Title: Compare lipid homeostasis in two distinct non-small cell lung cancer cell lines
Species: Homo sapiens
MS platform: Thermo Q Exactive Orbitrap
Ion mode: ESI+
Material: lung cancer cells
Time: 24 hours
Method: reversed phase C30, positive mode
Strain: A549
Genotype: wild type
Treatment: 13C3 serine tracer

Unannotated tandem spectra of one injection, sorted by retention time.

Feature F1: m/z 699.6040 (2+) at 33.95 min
LARGE [> 30 %]: 105.070, 382.308, 384.325, 401.354
MEDIUM [5–30 %]: 81.070, 95.085, 117.069, 120.081, 122.096, 131.085, 145.101, 211.453, 355.297, 365.282, 399.338, 400.314, 400.362, 417.346, 478.951, 604.539, 610.049, 663.578

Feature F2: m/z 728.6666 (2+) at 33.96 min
LARGE [> 30 %]: 105.070, 384.326, 401.352
MEDIUM [5–30 %]: 109.101, 117.070, 131.086, 145.101, 243.845, 355.299, 367.299, 382.389, 386.339, 400.318, 403.366, 653.175, 665.598
SMALL [≤ 5 %]: 71.899, 80.102, 247.241, 319.004, 320.866, 647.640

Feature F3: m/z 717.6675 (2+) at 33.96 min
LARGE [> 30 %]: 105.070, 384.325, 387.344, 401.351, 417.347
MEDIUM [5–30 %]: 106.073, 117.070, 120.081, 122.096, 131.086, 145.101, 355.300, 359.312, 372.325, 382.311, 385.328, 386.341, 399.336, 400.320, 402.354, 663.583, 681.594

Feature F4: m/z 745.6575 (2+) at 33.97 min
LARGE [> 30 %]: 105.070, 384.325, 385.329, 386.341, 387.345, 401.353
MEDIUM [5–30 %]: 60.081, 106.073, 117.070, 122.096, 131.085, 145.101, 173.133, 215.179, 355.300, 356.301, 367.300, 402.356, 403.368, 404.370, 665.592, 668.612

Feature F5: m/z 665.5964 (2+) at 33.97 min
LARGE [> 30 %]: 100.112, 381.383, 383.399, 647.644
MEDIUM [5–30 %]: 83.085, 117.138, 364.356, 366.373

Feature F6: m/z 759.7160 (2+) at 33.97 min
LARGE [> 30 %]: 59.061, 74.096
MEDIUM [5–30 %]: 58.065, 75.100, 105.070, 117.070, 131.086, 384.325, 385.328, 401.351, 402.353, 414.372, 415.376
SMALL [≤ 5 %]: 94.383, 122.096, 372.846, 405.281, 432.407

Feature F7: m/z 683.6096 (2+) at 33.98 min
LARGE [> 30 %]: 100.112, 381.384, 382.386, 383.389, 384.326, 401.352, 647.635
MEDIUM [5–30 %]: 101.115, 105.070, 117.070, 117.138, 131.085, 145.101, 355.299, 364.357, 365.361, 366.363
SMALL [≤ 5 %]: 118.142, 122.097, 367.298, 386.339, 645.622

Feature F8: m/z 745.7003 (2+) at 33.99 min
LARGE [> 30 %]: 105.070, 384.325, 385.330, 386.342, 387.344, 401.352
MEDIUM [5–30 %]: 59.060, 60.055, 60.081, 106.073, 117.070, 122.096, 131.086, 145.101, 355.298, 383.315, 402.354, 403.366, 404.370, 664.578, 665.600, 668.623

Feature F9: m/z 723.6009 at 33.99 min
LARGE [> 30 %]: 723.599
SMALL [≤ 5 %]: 59.049, 91.991, 119.026, 211.857, 282.871, 405.186, 409.065

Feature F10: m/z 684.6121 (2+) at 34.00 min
LARGE [> 30 %]: 100.112, 105.070, 382.387, 383.388, 384.326, 385.329, 402.355, 648.639
MEDIUM [5–30 %]: 101.115, 106.073, 117.070, 131.085, 145.101, 355.297, 356.303, 365.360, 366.364, 381.381, 384.392, 386.341, 401.354, 455.228

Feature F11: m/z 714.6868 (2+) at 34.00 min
LARGE [> 30 %]: 105.070, 386.341
MEDIUM [5–30 %]: 122.096, 384.324, 385.329, 401.352, 403.368, 414.372, 415.375
SMALL [≤ 5 %]: 91.991, 358.311

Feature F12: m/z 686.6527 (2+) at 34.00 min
LARGE [> 30 %]: 105.070, 384.325, 385.328, 386.341, 387.344
MEDIUM [5–30 %]: 106.073, 117.070, 122.096, 131.085, 145.101, 356.302, 401.352, 402.355, 403.366, 404.371
SMALL [≤ 5 %]: 95.085, 132.089, 355.298

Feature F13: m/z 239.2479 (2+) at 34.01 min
LARGE [> 30 %]: 239.248
MEDIUM [5–30 %]: 157.170
SMALL [≤ 5 %]: 101.107, 130.159

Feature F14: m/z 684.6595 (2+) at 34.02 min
LARGE [> 30 %]: 105.070, 118.050, 382.388, 383.389, 384.325, 385.328, 648.640
MEDIUM [5–30 %]: 72.044, 100.112, 101.115, 106.073, 117.070, 122.096, 131.085, 145.101, 355.298, 356.301, 365.358, 384.390, 386.341, 401.352, 402.352

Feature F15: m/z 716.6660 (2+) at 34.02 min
LARGE [> 30 %]: 105.070, 384.326, 386.341, 401.353
MEDIUM [5–30 %]: 117.070, 122.096, 131.085, 145.101, 355.299, 358.310, 372.325, 375.335, 387.343, 403.367, 667.610
SMALL [≤ 5 %]: 272.609, 332.405, 367.298, 388.348, 639.574

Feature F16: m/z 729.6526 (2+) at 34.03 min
LARGE [> 30 %]: 105.070, 131.085, 384.325, 401.351, 412.357
MEDIUM [5–30 %]: 117.070, 122.096, 145.101, 159.117, 215.178, 355.299, 367.301, 385.328, 386.339, 387.344, 402.355, 403.366, 429.383, 696.003
SMALL [≤ 5 %]: 173.133, 214.892, 383.329

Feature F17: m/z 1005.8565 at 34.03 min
LARGE [> 30 %]: 705.589, 1005.856
MEDIUM [5–30 %]: 91.997, 102.953, 444.997, 483.567, 536.605, 687.344, 766.198, 775.008

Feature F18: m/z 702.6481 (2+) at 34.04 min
LARGE [> 30 %]: 105.070, 384.325, 385.329, 401.352, 402.355
MEDIUM [5–30 %]: 106.073, 117.070, 122.096, 131.085, 132.088, 145.101, 355.298, 356.303, 358.310, 367.299, 368.302, 666.599
SMALL [≤ 5 %]: 95.085, 159.116, 173.133, 187.148

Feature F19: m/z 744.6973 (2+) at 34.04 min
LARGE [> 30 %]: 105.070, 384.326, 386.341, 401.352
MEDIUM [5–30 %]: 59.061, 60.081, 117.070, 122.096, 131.085, 145.101, 355.296, 399.335, 403.367, 417.342, 667.608
SMALL [≤ 5 %]: 367.298, 663.580, 681.584

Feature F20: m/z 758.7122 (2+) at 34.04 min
LARGE [> 30 %]: 74.096, 105.070, 384.325, 414.373
MEDIUM [5–30 %]: 131.085, 355.297, 386.341, 401.351, 431.397
SMALL [≤ 5 %]: 58.065, 122.096, 145.100, 174.415, 403.369

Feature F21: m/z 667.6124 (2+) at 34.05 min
LARGE [> 30 %]: 100.112, 105.070, 382.388, 383.393, 384.325, 384.401, 386.341, 649.650
MEDIUM [5–30 %]: 91.998, 101.115, 117.070, 117.138, 122.096, 131.085, 145.101, 365.362, 366.365, 367.374, 381.383, 385.404, 403.366, 673.677

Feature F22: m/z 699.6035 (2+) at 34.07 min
LARGE [> 30 %]: 105.070, 384.327, 399.334, 401.352
MEDIUM [5–30 %]: 81.069, 91.997, 117.070, 120.081, 122.096, 131.085, 145.101, 157.100, 353.283, 355.298, 365.283, 367.298, 382.308, 400.356, 417.346, 434.751, 663.581, 720.251

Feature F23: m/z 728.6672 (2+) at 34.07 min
LARGE [> 30 %]: 105.070, 384.325, 401.352
MEDIUM [5–30 %]: 100.112, 117.070, 131.086, 145.101, 355.299, 367.300, 384.276, 386.340, 403.369, 665.596, 722.154
SMALL [≤ 5 %]: 109.101, 159.117, 216.541, 647.637

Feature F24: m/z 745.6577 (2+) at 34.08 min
LARGE [> 30 %]: 105.070, 384.325, 385.328, 386.342, 387.345, 401.353
MEDIUM [5–30 %]: 59.049, 60.081, 117.070, 122.096, 131.086, 145.101, 355.297, 367.297, 383.313, 402.354, 403.365, 404.372, 665.592, 665.701
SMALL [≤ 5 %]: 106.073, 413.788

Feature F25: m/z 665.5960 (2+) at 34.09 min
LARGE [> 30 %]: 100.112, 381.383, 383.399, 647.644
MEDIUM [5–30 %]: 117.138, 364.357, 366.372
SMALL [≤ 5 %]: 83.085, 384.325

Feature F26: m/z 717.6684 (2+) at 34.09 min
LARGE [> 30 %]: 105.070, 384.325, 387.345, 401.353
MEDIUM [5–30 %]: 95.085, 117.070, 122.097, 131.085, 145.101, 355.298, 358.310, 372.326, 382.307, 385.330, 386.341, 399.337, 400.319, 402.354, 403.365, 404.372, 417.347, 663.588

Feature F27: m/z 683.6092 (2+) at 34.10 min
LARGE [> 30 %]: 100.112, 381.383, 382.387, 383.390, 384.325, 647.635
MEDIUM [5–30 %]: 101.115, 105.070, 117.070, 117.138, 131.085, 145.101, 355.299, 364.358, 365.360, 366.363, 401.353
SMALL [≤ 5 %]: 645.626

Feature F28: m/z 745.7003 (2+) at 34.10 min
LARGE [> 30 %]: 105.070, 384.325, 386.341, 387.345, 401.353
MEDIUM [5–30 %]: 59.060, 60.081, 106.073, 117.070, 122.096, 131.086, 282.570, 355.299, 367.299, 383.315, 385.330, 402.353, 403.369, 404.370, 665.597, 668.617
SMALL [≤ 5 %]: 59.049

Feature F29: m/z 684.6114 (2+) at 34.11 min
LARGE [> 30 %]: 100.112, 105.070, 131.085, 382.387, 383.391, 384.326, 385.329, 648.638
MEDIUM [5–30 %]: 101.115, 106.073, 117.070, 132.089, 145.102, 159.117, 356.300, 365.360, 366.366, 381.385, 384.392, 386.341, 401.353, 402.356

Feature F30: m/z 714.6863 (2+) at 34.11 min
LARGE [> 30 %]: 105.070, 386.341
MEDIUM [5–30 %]: 122.096, 384.325, 385.328, 403.368, 414.373, 415.376
SMALL [≤ 5 %]: 402.353
